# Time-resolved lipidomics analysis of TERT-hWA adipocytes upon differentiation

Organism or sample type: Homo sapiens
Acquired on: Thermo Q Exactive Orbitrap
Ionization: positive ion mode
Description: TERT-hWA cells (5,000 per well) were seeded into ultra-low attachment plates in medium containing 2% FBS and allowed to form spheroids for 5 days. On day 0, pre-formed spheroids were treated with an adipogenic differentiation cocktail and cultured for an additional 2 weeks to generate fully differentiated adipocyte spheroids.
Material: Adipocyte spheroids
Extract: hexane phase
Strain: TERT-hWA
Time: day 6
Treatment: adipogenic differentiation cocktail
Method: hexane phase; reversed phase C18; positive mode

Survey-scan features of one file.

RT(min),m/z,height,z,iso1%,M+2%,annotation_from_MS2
0.82,268.1758,1.5e6,-,-,-,
0.82,298.1863,1.4e6,-,-,-,C12H28NO7+
0.82,402.2702,1.3e6,-,-,-,
0.82,254.1965,1.1e6,-,-,-,
0.82,328.2331,1.0e6,1,14,-,
0.82,298.2227,1.0e6,-,-,-,
0.82,342.2126,9.6e5,-,-,-,
0.82,372.2229,9.0e5,-,-,-,
0.82,386.2388,7.6e5,1,22,-,C16H36NO9+
0.82,356.2283,7.1e5,-,-,-,
0.82,254.1601,7.0e5,-,-,-,
0.82,282.1914,6.6e5,-,-,-,
0.82,342.2487,5.5e5,-,-,-,
0.82,446.2966,5.1e5,-,-,-,
0.82,362.9266,5.0e5,-,-,-,
0.82,430.9145,4.8e5,-,-,-,
0.82,282.1551,4.5e5,-,-,-,
0.82,362.1593,4.2e5,-,-,-,
0.82,326.2175,4.2e5,-,-,-,
0.82,372.2594,3.7e5,-,-,-,
0.82,430.2653,3.3e5,-,-,-,
0.82,400.2547,3.0e5,-,-,-,
0.82,283.1519,3.0e5,-,-,-,
0.82,298.2035,2.9e5,-,-,-,
0.82,294.9393,2.7e5,-,-,-,
0.82,266.1600,2.7e5,-,-,-,
0.86,251.1857,2.6e6,1,16,10,C12H27O5+
0.86,322.2380,1.9e6,-,-,-,C19H32NO3+
0.86,268.2122,1.6e6,-,-,-,
0.86,309.2023,1.1e6,1,21,-,C13H29N2O6+
0.86,296.2434,9.3e5,-,-,-,
0.86,285.1675,8.6e5,-,-,-,
0.86,308.2435,6.3e5,-,-,-,
0.86,273.1675,6.0e5,-,-,-,
0.86,312.2384,5.9e5,-,-,-,
0.86,267.1565,5.5e5,-,-,-,
0.86,292.2122,5.0e5,-,-,-,
0.86,255.1575,4.7e5,-,-,-,
0.86,356.2474,4.7e5,-,-,-,
0.86,400.2183,4.7e5,-,-,-,
0.86,264.1808,3.8e5,-,-,-,
0.86,290.2329,3.5e5,-,-,-,
0.86,368.2615,3.5e5,-,-,-,
0.86,309.2274,3.4e5,-,-,-,
0.86,252.1809,2.6e5,-,-,-,
0.91,252.2173,2.8e6,-,-,-,
0.91,322.1865,8.2e5,1,16,-,
0.91,323.2181,6.4e5,-,-,-,
0.91,277.1286,4.1e5,-,-,-,C12H21O7+
0.91,369.2605,3.2e5,-,-,-,
0.91,299.1105,3.1e5,-,-,-,
0.95,353.2285,1.1e6,-,-,-,
0.95,262.1289,1.0e6,-,-,-,C11H20NO6+
0.95,279.0937,5.3e5,-,-,-,
0.95,308.1708,3.4e5,-,-,-,C13H26NO7+
1.00,327.0084,9.2e5,-,-,-,
1.00,329.0054,9.2e5,-,-,-,
1.00,257.1288,8.0e5,-,-,-,C15H17N2O2+
1.00,375.3374,8.0e5,-,-,-,C24H43N2O+
1.00,348.3265,5.1e5,-,-,-,C23H42NO+
1.00,372.0664,5.1e5,-,-,-,
1.00,374.0634,4.9e5,-,-,-,
1.00,300.2171,3.5e5,-,-,-,
1.00,331.0024,2.9e5,-,-,-,
1.09,318.1915,5.4e5,-,-,-,C15H28NO6+
1.35,354.2853,2.6e6,1,18,-,C17H40NO6+
1.35,356.2435,3.0e5,1,18,-,C19H34NO5+
1.35,323.2221,2.9e5,-,-,-,
1.40,348.2385,6.5e6,1,18,3,
1.40,320.2071,5.8e6,1,16,2,C15H30NO6+
1.40,325.1626,4.2e5,-,-,-,
1.49,294.2068,7.6e6,1,19,-,C17H28NO3+
1.49,322.2380,6.8e6,1,22,-,
1.49,277.1803,4.8e5,-,-,-,
1.49,388.2124,2.8e5,-,-,-,
1.53,382.2593,3.5e5,-,-,-,
1.53,339.2171,3.3e5,-,-,-,
1.53,384.2750,3.3e5,1,22,-,
1.58,267.1958,3.0e6,1,18,-,
1.58,312.2536,1.4e6,1,19,-,
1.62,358.2016,2.8e6,1,23,3,C21H28NO4+
1.62,313.1437,1.3e6,1,20,-,
1.80,267.1724,3.5e6,1,13,-,
1.80,312.2302,1.3e6,1,17,-,
1.85,279.1595,1.3e7,1,17,2,C16H23O4+
1.85,324.2173,1.1e7,1,19,2,C18H30NO4+
1.85,301.1415,2.9e6,1,16,-,
1.85,304.2637,5.3e5,-,-,-,C20H34NO+
1.85,441.3305,2.8e5,2,46,-,
1.89,259.1908,6.1e5,1,14,-,
1.89,399.2513,6.0e5,1,17,-,
1.89,304.2488,5.5e5,1,15,-,
1.89,406.2806,5.2e5,1,22,-,
1.89,419.3172,3.1e5,2,44,-,
1.93,776.5739,3.5e5,1,43,14,
1.98,732.5477,5.7e5,1,41,11,
2.03,688.5214,8.4e5,1,40,9,
2.07,644.4950,1.2e6,1,36,7,C32H70NO11+
2.12,600.4687,1.5e6,1,33,8,
2.16,438.3431,2.8e5,1,22,-,C22H48NO7+
